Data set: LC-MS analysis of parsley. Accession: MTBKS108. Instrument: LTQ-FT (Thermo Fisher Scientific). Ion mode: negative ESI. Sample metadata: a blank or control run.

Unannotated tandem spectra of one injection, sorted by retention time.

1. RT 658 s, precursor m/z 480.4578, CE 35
153.158 22
252.996 19
335.092 18
412.801 18
433.720 34
436.677 13
449.978 49
461.983 100
462.822 71

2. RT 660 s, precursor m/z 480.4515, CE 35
332.918 13
333.909 19
393.819 18
395.899 20
433.881 15
436.784 34
457.112 45
461.761 100
462.879 38

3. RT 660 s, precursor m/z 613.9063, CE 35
545.800 14
551.735 10
568.715 47
569.425 47
591.184 100
605.614 61

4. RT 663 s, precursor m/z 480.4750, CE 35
191.034 7
334.781 13
348.803 8
389.797 24
405.883 8
423.721 19
434.078 6
436.972 8
448.349 14
451.870 11
461.946 31
463.124 9
471.131 100

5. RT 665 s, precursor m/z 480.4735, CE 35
390.713 22
392.083 32
395.082 14
433.437 15
434.058 30
434.761 11
436.218 54
436.882 19
457.069 72
461.431 100
462.075 38
462.855 14
464.848 27

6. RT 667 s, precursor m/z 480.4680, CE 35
392.041 35
412.085 16
429.793 41
434.052 100
434.993 14
436.210 39
436.827 16
452.980 23
461.854 74
462.658 19

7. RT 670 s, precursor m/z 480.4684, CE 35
390.027 32
392.771 23
434.262 100
435.420 52
436.893 55
449.765 36
457.542 58
461.873 92
462.761 74
471.952 56

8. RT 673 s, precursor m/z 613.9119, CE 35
523.852 67
539.807 37
567.690 100
585.634 62
590.240 61
595.399 77
598.372 100

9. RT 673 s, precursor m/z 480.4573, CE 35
390.892 11
391.925 13
406.006 8
433.841 100
436.244 22
436.859 21
449.301 42
457.056 19
460.818 9
461.873 60
464.686 8
471.861 14

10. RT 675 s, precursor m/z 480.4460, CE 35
368.035 10
391.221 15
418.760 34
433.743 97
436.755 100
461.683 41
471.206 39

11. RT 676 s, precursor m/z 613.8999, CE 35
508.063 40
523.802 99
557.430 83
577.791 83
593.908 53
595.475 100
604.388 55

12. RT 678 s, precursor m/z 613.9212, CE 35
569.542 93
570.626 13
576.142 96
579.148 100
583.866 56
587.377 20
597.178 15
599.137 16

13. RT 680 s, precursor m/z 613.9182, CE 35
533.726 51
542.621 98
543.225 39
568.018 37
568.649 62
569.818 20
591.283 31
592.086 100
595.737 35
596.370 41
598.463 19
605.188 37

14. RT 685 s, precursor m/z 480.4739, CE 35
304.967 9
411.981 10
434.169 20
435.676 100
449.095 7
457.883 16
461.721 22
462.983 45

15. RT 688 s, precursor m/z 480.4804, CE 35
344.082 21
352.139 7
368.030 18
405.818 10
406.713 30
416.150 7
417.780 18
424.104 14
432.102 12
433.879 29
434.920 100
435.939 33
436.748 31
457.361 12
461.851 27
471.879 52

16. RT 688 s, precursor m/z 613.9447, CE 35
479.130 30
523.699 24
525.474 28
545.883 22
552.037 22
567.628 62
573.153 100
596.674 30

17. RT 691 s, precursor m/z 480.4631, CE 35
427.815 100
432.358 45
434.264 51
436.035 14
436.984 25
448.280 45
461.794 51

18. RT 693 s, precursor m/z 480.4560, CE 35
331.272 22
347.891 31
348.858 20
390.926 18
392.107 28
392.876 61
406.861 28
408.677 24
416.750 83
420.160 34
434.813 28
446.113 95
451.410 59
454.824 99
457.665 18
462.467 77
463.118 28
471.429 100

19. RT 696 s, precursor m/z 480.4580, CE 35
322.147 86
369.446 34
373.860 29
397.087 31
406.839 63
412.913 25
418.875 27
433.953 31
436.133 100
436.873 25
458.525 52
461.317 27
462.027 52
462.815 38

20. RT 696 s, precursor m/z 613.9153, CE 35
443.668 86
491.394 29
567.748 44
596.984 19
606.444 100

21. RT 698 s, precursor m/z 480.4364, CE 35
390.854 22
407.815 9
423.166 12
433.669 57
441.376 17
452.755 12
461.746 100
462.509 31

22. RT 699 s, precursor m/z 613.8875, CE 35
523.729 52
567.384 77
569.847 63
570.684 61
589.048 54
590.835 41
596.297 100
600.889 76

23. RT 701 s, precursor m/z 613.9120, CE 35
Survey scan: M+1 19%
534.485 22
545.950 19
567.775 20
569.263 100
570.805 97

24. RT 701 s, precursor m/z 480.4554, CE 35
360.813 30
391.970 32
396.069 43
433.875 84
435.798 32
448.043 35
461.883 100
462.984 47
465.957 61
471.830 14

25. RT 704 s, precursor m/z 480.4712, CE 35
306.196 23
391.982 23
427.503 29
434.685 100
461.907 100
471.956 51

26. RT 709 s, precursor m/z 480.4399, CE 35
261.281 10
389.857 9
404.732 10
417.836 7
433.780 100
436.766 35
451.913 12
458.043 20

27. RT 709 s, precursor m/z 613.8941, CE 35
569.633 81
570.262 100
581.832 39
591.167 53
595.394 37

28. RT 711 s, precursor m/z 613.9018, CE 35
457.993 16
509.583 20
545.341 100
569.614 12
582.112 15
590.236 89
595.715 41

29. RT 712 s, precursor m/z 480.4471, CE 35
337.256 26
389.896 28
390.966 20
392.055 26
392.764 22
406.861 21
434.072 40
436.396 17
448.358 28
461.958 100
471.798 14

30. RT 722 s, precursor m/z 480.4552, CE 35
304.694 31
411.748 100
432.924 42
435.092 53
435.770 45
444.043 78
457.031 61
462.147 17
462.905 82
465.048 20

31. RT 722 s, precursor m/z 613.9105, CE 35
523.539 46
526.264 57
569.858 34
574.023 30
590.627 41
595.859 16
600.006 100
604.172 18

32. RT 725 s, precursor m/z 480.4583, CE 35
411.784 21
418.777 44
434.051 85
435.026 27
436.354 23
441.794 35
461.962 85
462.972 100

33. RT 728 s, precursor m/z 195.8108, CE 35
112.107 16
129.133 7
143.921 7
150.024 12
151.122 35
151.886 100
159.167 8
165.062 9
166.936 47
177.180 14
195.810 11

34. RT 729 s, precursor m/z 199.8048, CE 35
113.936 19
155.182 86
155.989 100
162.921 21
181.120 79
182.032 19
182.961 28
184.801 11

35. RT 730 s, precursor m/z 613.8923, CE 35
373.240 64
528.877 33
552.551 51
570.416 33
576.374 100
577.434 97
595.150 36

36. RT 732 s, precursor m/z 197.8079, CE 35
111.039 22
136.039 6
151.052 39
152.922 55
153.996 100
168.065 10
169.854 9
178.784 10

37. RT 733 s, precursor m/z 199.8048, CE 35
77.052 6
110.927 4
115.045 8
125.122 9
128.093 11
153.004 37
155.017 100
162.999 6
170.816 16
181.011 8
185.003 24

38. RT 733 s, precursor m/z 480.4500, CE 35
353.827 39
392.903 43
395.135 21
408.220 37
433.835 86
435.439 100
462.736 47
465.242 40

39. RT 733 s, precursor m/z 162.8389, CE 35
66.026 2
87.967 5
94.954 8
99.994 8
101.072 14
113.979 15
119.019 100
134.952 25
144.058 31
144.917 2

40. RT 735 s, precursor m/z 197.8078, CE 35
98.861 15
123.082 9
127.042 12
153.150 98
153.983 100
162.832 59
169.942 23
177.195 20
178.912 27
180.072 11

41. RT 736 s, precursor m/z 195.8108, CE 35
83.917 16
97.001 5
128.881 19
130.993 22
151.921 100
168.067 11
177.070 26
179.117 6

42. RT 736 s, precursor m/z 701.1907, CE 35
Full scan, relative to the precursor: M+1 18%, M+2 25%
502.539 3
539.334 11
665.155 100

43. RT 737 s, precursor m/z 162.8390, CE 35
100.003 31
101.029 5
114.123 9
118.069 18
119.017 100
120.945 5
132.028 16
135.062 19
144.002 85

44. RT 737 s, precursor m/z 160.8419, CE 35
115.856 30
117.104 25
132.958 100

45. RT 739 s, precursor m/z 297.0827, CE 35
100.981 4
113.044 3
161.047 6
237.089 100
252.967 4
279.129 34

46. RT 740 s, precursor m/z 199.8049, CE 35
130.043 20
137.166 23
154.880 100
163.070 64
170.920 50
181.117 56
182.098 12
184.172 26

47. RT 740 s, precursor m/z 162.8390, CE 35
92.882 8
99.956 12
113.884 24
119.020 100
134.964 15
136.087 7

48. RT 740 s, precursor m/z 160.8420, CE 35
73.044 21
99.250 96
117.022 86
132.972 100

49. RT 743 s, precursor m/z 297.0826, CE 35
117.054 2
161.032 11
224.877 2
237.108 100
250.941 4
253.128 6
260.971 2
279.132 32
280.033 2

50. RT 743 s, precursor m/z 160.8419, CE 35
73.073 92
114.168 59
116.025 49
116.792 100
145.330 35

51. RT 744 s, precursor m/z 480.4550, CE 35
421.915 15
436.197 100
442.069 34
444.654 38
453.147 21
459.821 35
462.074 43
471.722 35

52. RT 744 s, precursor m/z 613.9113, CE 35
452.070 100
523.806 79
525.483 85
548.754 68
604.647 97

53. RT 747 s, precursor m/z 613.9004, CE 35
540.081 22
567.609 15
568.301 100
597.235 11

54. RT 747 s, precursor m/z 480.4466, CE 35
377.777 25
436.662 22
443.913 100
444.924 42
461.733 72

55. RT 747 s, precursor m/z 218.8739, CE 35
153.147 11
159.047 4
171.040 2
172.922 4
175.860 3
180.937 9
182.837 100
201.017 79

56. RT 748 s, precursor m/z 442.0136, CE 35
197.918 24
263.277 12
267.187 100
370.924 15
373.686 34
398.104 71
405.859 34
414.060 15
423.816 70
433.311 64

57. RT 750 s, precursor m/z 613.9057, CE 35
308.129 57
399.105 22
477.727 40
552.069 34
577.831 45
595.599 52
597.161 17
604.791 100

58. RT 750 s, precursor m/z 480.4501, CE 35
164.829 35
177.937 23
257.269 16
335.064 14
381.198 60
388.814 10
411.895 44
434.847 35
435.801 31
437.073 16
440.685 32
442.910 40
443.898 23
449.410 25
461.695 100
462.826 78
465.727 46
471.240 37

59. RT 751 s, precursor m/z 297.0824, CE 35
100.983 3
116.878 4
161.095 3
183.059 7
205.101 3
218.886 7
237.101 100
253.110 3
269.197 3
278.978 10

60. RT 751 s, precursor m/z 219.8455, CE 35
114.878 2
124.024 4
131.068 3
144.963 2
152.938 11
161.010 2
173.138 2
176.098 15
180.003 3
182.872 17
183.838 11
201.994 100
202.997 3
204.867 31

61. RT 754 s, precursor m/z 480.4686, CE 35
365.705 43
390.837 8
395.024 26
396.975 10
412.764 20
433.869 49
434.815 31
436.400 12
437.107 15
445.466 11
452.682 37
461.702 100

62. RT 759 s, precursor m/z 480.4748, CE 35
386.027 35
395.975 15
422.781 9
434.918 62
435.844 17
437.176 33
444.140 9
453.941 15
461.691 20
463.043 100
464.914 9

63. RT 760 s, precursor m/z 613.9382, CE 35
428.071 45
554.196 16
577.894 22
592.154 100
595.454 30

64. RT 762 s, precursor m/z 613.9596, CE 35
469.733 29
553.307 34
567.953 23
577.916 100
596.379 71

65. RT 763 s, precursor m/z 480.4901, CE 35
343.904 13
405.783 53
434.117 36
435.236 39
436.186 10
437.146 14
448.376 29
456.984 22
457.920 13
462.333 100
466.771 14
471.282 50

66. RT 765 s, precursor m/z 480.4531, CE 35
314.391 18
419.896 55
433.979 100
435.934 75
439.723 49
443.777 35
449.391 25
462.961 44

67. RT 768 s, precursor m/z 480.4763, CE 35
162.858 23
172.029 44
334.800 33
381.128 62
389.762 25
394.314 21
406.091 19
407.179 21
413.004 19
418.026 25
433.946 44
434.999 48
437.823 41
444.076 100
445.201 50
450.222 27
458.352 61
461.695 63

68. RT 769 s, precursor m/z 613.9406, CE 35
313.968 23
522.199 22
524.297 22
543.538 26
552.292 17
561.791 38
577.280 22
581.960 44
595.202 100
595.831 47
597.135 81
605.080 14

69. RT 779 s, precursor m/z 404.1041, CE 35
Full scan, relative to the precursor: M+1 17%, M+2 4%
312.174 43
335.893 27
338.319 37
358.004 45
359.830 47
368.065 56
371.943 32
386.284 32
394.823 100

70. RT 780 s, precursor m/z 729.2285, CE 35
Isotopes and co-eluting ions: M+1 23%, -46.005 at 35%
518.314 58
630.305 23
685.770 29
691.447 40
720.226 100

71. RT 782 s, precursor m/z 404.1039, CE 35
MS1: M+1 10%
257.973 22
314.270 13
355.159 17
357.921 100
373.988 15
386.139 64

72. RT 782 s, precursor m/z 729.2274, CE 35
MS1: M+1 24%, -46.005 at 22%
600.936 45
682.957 77
710.551 31
711.650 100

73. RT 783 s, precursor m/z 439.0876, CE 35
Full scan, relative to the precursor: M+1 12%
323.084 10
341.373 38
367.791 17
374.083 52
393.020 100
395.911 16
403.131 9
421.156 46
423.766 40

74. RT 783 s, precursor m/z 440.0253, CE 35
274.024 16
278.135 2
294.017 2
386.019 3
394.036 34
396.065 100
